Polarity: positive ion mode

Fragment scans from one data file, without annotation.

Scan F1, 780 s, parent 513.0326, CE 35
strong (>30%): 504.274 504.524 504.775 353.182 504.027
medium (5-30%): 505.024 500.269 197.128 452.500 467.912 468.246 225.123 448.247 500.021 482.225 452.751 505.607 499.772 499.287 354.185 496.276 505.941 447.998 258.108 448.497 453.002 500.769 505.273 448.746 500.519
weak (<5%): 480.260 498.292

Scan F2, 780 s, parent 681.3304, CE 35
strong (>30%): 555.277 532.272 661.314 573.287 218.113
medium (5-30%): 445.241 662.316 608.295 317.182 387.187 533.275 556.280 537.267 664.010 574.291 300.155 663.676 657.673 608.798 572.777 670.017 643.306 456.208 658.006 481.716 468.245 550.224 663.818 669.678 663.340 386.203 653.674 539.797 515.246 251.150 369.176

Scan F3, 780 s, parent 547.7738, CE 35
strong (>30%): 538.768 539.268
medium (5-30%): 539.769 482.226 491.232 483.255 530.258 482.727 529.763

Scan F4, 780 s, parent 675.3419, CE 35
strong (>30%): 637.647 637.981 473.718 251.150 638.316 663.663 663.997 539.798 380.193 474.219 644.866 664.330 540.299
medium (5-30%): 421.186 645.367 496.282 517.235 621.335 550.229 638.649 487.276 234.124 483.255 493.277 496.784 630.996 525.801 631.324 530.792 588.325 664.666 637.822 474.719 540.801 631.976 517.736

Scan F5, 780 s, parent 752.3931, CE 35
strong (>30%): 698.375 698.041 698.708
medium (5-30%): 699.042 630.681 630.347 631.015
weak (<5%): 699.377

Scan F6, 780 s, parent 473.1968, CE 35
strong (>30%): 473.197 371.165 239.086 433.204
medium (5-30%): 283.112 265.102 429.233 455.186 195.060 287.146 309.128 243.120 151.034 327.139 237.071 221.076
weak (<5%): 193.044

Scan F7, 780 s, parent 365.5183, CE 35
strong (>30%): 359.849 353.839 354.173 298.160
medium (5-30%): 197.128 353.182 353.676 362.681 267.120 225.123 347.086 321.820 360.183
weak (<5%): 348.216 344.178 347.184 348.167

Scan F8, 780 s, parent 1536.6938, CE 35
strong (>30%): 1350.628 905.484 1351.631
medium (5-30%): 1077.532 906.485 1518.682 1519.676

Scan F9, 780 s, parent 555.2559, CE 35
strong (>30%): 546.754 546.251 537.748 533.261 540.250 537.245 524.256 518.256 531.245 509.250 531.747 452.708 509.752 533.763 525.749 515.250 538.248 524.757 540.752 518.757 467.713
medium (5-30%): 547.255 503.756 502.728 511.733 526.250 453.210 515.751 461.713 503.229 410.182 532.249 504.256 512.235 468.214 493.723

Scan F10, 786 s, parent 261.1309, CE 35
strong (>30%): 200.164 237.908 235.027 214.180
medium (5-30%): 219.898 201.168 237.025 236.030 217.016 243.211 243.101 218.078 255.919 239.060 219.990 253.038 219.014 218.019 215.183
weak (<5%): 233.165 255.035

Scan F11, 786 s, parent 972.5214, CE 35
strong (>30%): 830.441 791.908 792.409 830.775 867.454 867.122 830.107 867.788 792.909 831.109 906.484 906.150 866.790
medium (5-30%): 939.503 906.817 940.004 905.816 868.121 940.504 873.127 831.442 793.410 873.462 428.250 907.151 894.472 873.795 693.393 909.976 909.475 872.795 711.404 894.804 910.487 959.507 868.451

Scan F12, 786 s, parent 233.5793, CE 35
strong (>30%): 210.951 184.073 215.089 216.123 215.142 214.918
medium (5-30%): 192.940 225.076 215.179 215.972 228.961 225.090 151.032 104.107 215.107 188.143 120.081 216.102 207.054 204.008 206.032 135.117 121.101 224.059 189.043 205.091 188.022 62.982 216.065 188.072 216.138 109.101 214.056 215.118 217.158 206.118

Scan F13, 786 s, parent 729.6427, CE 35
strong (>30%): 627.005 626.670 627.338 646.012
medium (5-30%): 627.672 645.677 646.345 428.250 611.314 679.863 455.753 680.114 646.680 680.364 669.691 519.782 491.271 628.006 670.025 669.357 528.274 679.613 667.377 483.255 456.254 300.191 667.878 711.402 554.292 617.842 680.615 491.773 420.234 520.283 612.318 528.608

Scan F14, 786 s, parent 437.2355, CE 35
strong (>30%): 437.235
medium (5-30%): 413.772 414.802
weak (<5%): 415.237 408.847 396.791 365.802 288.921 387.810 397.227 393.209 397.191 414.772 415.201 409.225 413.801 390.838 431.783 418.740 318.199

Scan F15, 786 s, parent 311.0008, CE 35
strong (>30%): 287.985 269.974
medium (5-30%): 305.995 288.928 253.105 175.034 288.988
weak (<5%): 293.136 286.920

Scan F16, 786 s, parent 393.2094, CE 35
strong (>30%): 393.209
medium (5-30%): 320.830 324.893 302.819 322.252 349.183
weak (<5%): 352.193 346.941 375.140 175.033 375.178 281.171 149.022 324.915 382.954 321.023 365.863 332.947 365.111 370.203 333.941 345.140 150.026 346.152 217.085 350.105 260.090 338.840

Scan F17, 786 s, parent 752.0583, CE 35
strong (>30%): 698.375 698.041 698.709
medium (5-30%): 630.682 699.042 630.348 631.016

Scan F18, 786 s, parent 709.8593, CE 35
strong (>30%): 637.335 637.586 637.085 637.836 596.822
medium (5-30%): 596.571 597.073 638.086 597.323 274.091
weak (<5%): 597.574

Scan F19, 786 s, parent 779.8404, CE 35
strong (>30%): 686.808 687.309
medium (5-30%): 687.810 654.197 445.251
weak (<5%): 468.133 677.803 770.834

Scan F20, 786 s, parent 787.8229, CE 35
strong (>30%): 769.812 694.791 770.313 695.292 685.785 778.817 686.286
medium (5-30%): 770.813 779.318 760.807 695.793 670.162 472.219 761.308 558.243 652.152 676.780 686.787 763.812 445.251 748.805 757.807 558.744 472.720 677.281 748.312 764.313 761.807 549.237 758.307 749.304
weak (<5%): 754.807 739.305 556.283 756.822 739.803

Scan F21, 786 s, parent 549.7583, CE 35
strong (>30%): 527.248 504.281 527.749 541.247 467.219 540.753
medium (5-30%): 409.171 451.179 526.756 280.129 276.171 467.716 391.161 541.749 505.284 528.251 532.242 531.533 166.086 532.742 447.005 518.739 391.197 518.243 385.208 263.103 465.014 538.214 430.157 490.030 481.115 246.076
weak (<5%): 468.214 453.221 374.134 446.003

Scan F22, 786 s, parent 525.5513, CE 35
strong (>30%): 463.530 463.864 445.251
medium (5-30%): 464.198 499.209 499.543 501.179 472.219 457.526 457.860 465.661 501.871 513.544 451.663 446.254 388.230 519.547 472.720 513.878 489.163 464.532 501.681
weak (<5%): 472.669 187.071 499.877

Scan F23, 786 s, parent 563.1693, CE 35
strong (>30%): 387.137
medium (5-30%): 532.127 178.031 356.094 388.140 298.089 296.073 472.105

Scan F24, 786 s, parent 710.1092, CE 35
strong (>30%): 637.335 637.085 637.586 637.836 596.822
medium (5-30%): 596.571 597.073 638.087 597.323 274.091
weak (<5%): 597.575

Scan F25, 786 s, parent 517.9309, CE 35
strong (>30%): 500.482 298.139 506.255 450.911 505.923 270.145 203.066 464.550
medium (5-30%): 175.071 506.588 464.884 496.591 262.253 459.249 479.588 496.926 444.208 316.150 451.245 468.228 500.242 280.263 468.563 426.198 299.143 415.044 474.232 475.757 453.725 506.921 510.268 156.077 500.584 497.259 479.921 242.150

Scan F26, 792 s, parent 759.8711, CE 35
strong (>30%): 691.297
medium (5-30%): 692.299 741.414 481.160 723.404 638.808 639.309 693.298 277.085 295.096 673.286
weak (<5%): 742.418 629.803 724.406 628.332

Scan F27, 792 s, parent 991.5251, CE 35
strong (>30%): 657.345 926.479 925.978 876.982 876.480 868.466 868.966 926.981 785.440 658.348
medium (5-30%): 764.394 782.404 856.477 368.157 877.482 803.943 804.445 481.241 526.251 935.485 934.983 786.443 651.310 869.463 568.272 669.320 810.933 411.224 857.481 765.397 783.407 753.420 867.477 811.434 804.946 954.528

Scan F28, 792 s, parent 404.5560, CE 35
strong (>30%): 353.669 288.203 392.883 362.674 354.170
medium (5-30%): 339.672 251.150 348.677 363.176 314.692 393.217 327.155 360.857 175.119 397.185 271.177 289.205 280.181 340.173 361.191 245.164 349.178 173.128 327.656 313.158 388.180 316.129 354.672 315.194 201.123 386.349 234.124 363.676

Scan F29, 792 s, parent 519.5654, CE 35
strong (>30%): 492.229 502.498 507.558 492.563 507.891 513.562 508.224
medium (5-30%): 492.897 513.896 503.558 503.893 433.183 508.557 353.182 264.268 486.558 476.552 197.128 486.225 432.853 493.231 433.517 501.218 504.226 465.182 370.124 280.263 476.885 501.485 438.856 225.123 482.224 514.230
weak (<5%): 501.887 502.221 166.053

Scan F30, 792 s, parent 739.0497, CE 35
strong (>30%): 721.372 721.039 711.369 721.706 711.035 711.703
medium (5-30%): 722.040 715.369 715.035 712.037 715.703 727.376 727.041 685.365 716.037 677.675 705.366 727.710
weak (<5%): 685.030 705.032 677.340 722.375

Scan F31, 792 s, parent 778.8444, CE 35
strong (>30%): 746.845 747.346 769.839 696.321 737.840 696.823 738.341
medium (5-30%): 770.340 687.316 760.833 761.334 747.847 687.817 631.800 738.842 705.328 745.836 697.323 632.301 724.850 763.838 746.338 705.828 761.834 622.795 688.318 714.325 728.834 704.835
weak (<5%): 723.842 725.352 729.334 770.841 623.296 754.833 764.340

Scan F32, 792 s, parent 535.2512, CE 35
strong (>30%): 517.240 289.117
medium (5-30%): 518.243 306.143 415.229
weak (<5%): 405.176

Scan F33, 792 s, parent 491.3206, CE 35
strong (>30%): 491.320
weak (<5%): 473.309 376.221 364.257 394.230 455.752 428.250 474.466

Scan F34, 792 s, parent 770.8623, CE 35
strong (>30%): 761.856 738.862 762.357 739.364 729.857
medium (5-30%): 730.359 753.844 753.350 752.850 713.278 739.866 741.414 641.288 706.339 688.339 730.859 723.404 640.793 762.859 688.839 706.841 353.182 736.313 679.333 679.834 649.799 641.786
weak (<5%): 714.280 503.142 722.844

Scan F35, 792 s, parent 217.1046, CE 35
strong (>30%): 198.112 200.128 176.972 126.091
medium (5-30%): 170.117 208.014 155.070 184.043 182.027 80.948 194.982 200.091 199.116 173.081 200.072 217.107 189.102 199.096 212.984 199.064 199.145 147.117 198.149 161.132 133.101 200.038 188.127 199.086 172.108 189.022 190.087 84.081 121.101 171.149 194.974 135.117

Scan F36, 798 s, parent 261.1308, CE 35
strong (>30%): 237.908 146.060
medium (5-30%): 219.898 243.100 217.120 255.918 243.113 243.211 238.945 221.047 217.105 233.165 135.003 106.065 147.063 215.117 220.011
weak (<5%): 219.966

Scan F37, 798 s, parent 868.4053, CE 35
strong (>30%): 801.374 801.040 801.708 752.351 752.016 833.725 817.410
medium (5-30%): 752.686 833.392 802.043 792.042 791.708 834.059 350.171 777.708 513.231 820.721 792.376 818.412 753.020 820.387 795.370 531.241 615.314 795.703 777.373 778.042 821.056 834.393

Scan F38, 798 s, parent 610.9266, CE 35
strong (>30%): 564.698 581.306 564.898 547.292 577.704 581.506 513.783 547.493 577.904 564.497 561.303 547.092 581.105 577.503 565.099 584.907 585.108 581.707 561.096 560.972 514.284 547.693 578.105 546.046 545.795
medium (5-30%): 560.897 584.707 541.693 585.309 524.675 546.296 541.893 524.876 524.475 578.306 600.318

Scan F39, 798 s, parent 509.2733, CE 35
strong (>30%): 495.769 495.936 495.602 484.424 484.591 484.758 496.103 484.259 457.909
medium (5-30%): 496.268 484.925 233.150 500.435 445.901 458.241 481.755 482.926 284.160 500.602 479.923 500.769 481.422 500.268 470.749 480.090 487.591 498.771 487.759 482.759 470.272 481.586 496.436 483.092 498.937 470.917 485.094

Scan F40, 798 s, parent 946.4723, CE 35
strong (>30%): 815.377 797.367 557.292 539.282 686.335 668.324 798.357
medium (5-30%): 928.461 816.380 426.198 702.293 669.312 327.130 910.451 780.342 554.282 779.357 687.335 929.462 458.224 444.208 718.361 441.197 357.177 558.297 440.214 573.251 787.383 684.282 911.444 650.314 529.298 651.298 572.292 590.303 799.352
